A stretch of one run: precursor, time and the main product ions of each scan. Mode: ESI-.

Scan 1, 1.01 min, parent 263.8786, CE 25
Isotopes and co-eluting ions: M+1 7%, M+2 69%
Minor, below 10%: [108.8961; 114.0383; 169.9653; 170.0975; 218.0220; 230.0183]
Major, above 10% of base peak: [165.9789; 180.0664; 263.8784]

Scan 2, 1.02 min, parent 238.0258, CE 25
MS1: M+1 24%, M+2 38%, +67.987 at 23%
Minor, below 10%: [85.0601; 102.9562; 188.1117; 202.0503; 217.9259]
Major, above 10% of base peak: [81.9345; 132.0482; 134.0440; 136.9318; 154.0619; 180.0667; 191.9744; 193.9541; 210.0195; 238.0234]

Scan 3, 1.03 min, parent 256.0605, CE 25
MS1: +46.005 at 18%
Major, above 10% of base peak: [97.8006; 107.7814; 180.0665; 192.2641; 201.5807; 215.2859]

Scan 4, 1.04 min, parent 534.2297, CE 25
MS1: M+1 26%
Major, above 10% of base peak: [112.5507; 115.9200; 158.9749; 217.5209; 314.5468; 344.9369; 390.5632]

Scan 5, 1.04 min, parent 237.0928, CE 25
Minor, below 10%: [108.9207; 116.0288]
Major, above 10% of base peak: [79.9388; 80.9377; 94.9236; 132.0483; 133.0522; 189.1133; 219.0793]

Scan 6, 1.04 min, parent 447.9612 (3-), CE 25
Major, above 10% of base peak: [96.1282; 112.9851; 137.3067; 148.1164; 170.0988; 217.9382; 595.2437]

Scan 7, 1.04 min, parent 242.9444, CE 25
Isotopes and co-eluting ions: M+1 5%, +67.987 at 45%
Minor, below 10%: [157.8623]
Major, above 10% of base peak: [146.9608; 174.9559]

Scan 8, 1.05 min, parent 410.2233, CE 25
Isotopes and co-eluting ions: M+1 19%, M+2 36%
Major, above 10% of base peak: [83.9209; 174.9557; 202.2364; 217.9119]

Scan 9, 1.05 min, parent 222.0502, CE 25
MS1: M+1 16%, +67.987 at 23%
Minor, below 10%: [152.8224; 154.8983; 164.0380; 194.0416]
Major, above 10% of base peak: [154.0618; 164.0714]

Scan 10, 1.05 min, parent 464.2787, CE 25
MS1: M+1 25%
Major, above 10% of base peak: [89.0235; 174.9556; 216.0914; 260.0468]

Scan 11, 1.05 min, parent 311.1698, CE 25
Minor, below 10%: [146.9610; 158.9787; 241.0520; 242.9444]
Major, above 10% of base peak: [174.9559; 311.1687]

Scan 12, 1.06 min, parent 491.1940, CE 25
Major, above 10% of base peak: [89.9612; 94.9239; 102.9561; 112.9844; 149.0603; 170.0999; 423.0552]

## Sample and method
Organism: Homo sapiens
Acquired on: ABI Sciex 6600 TripleTOF
Material: Cultured cells
Strain: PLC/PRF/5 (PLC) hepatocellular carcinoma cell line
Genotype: circLARP2 knockout
Sample: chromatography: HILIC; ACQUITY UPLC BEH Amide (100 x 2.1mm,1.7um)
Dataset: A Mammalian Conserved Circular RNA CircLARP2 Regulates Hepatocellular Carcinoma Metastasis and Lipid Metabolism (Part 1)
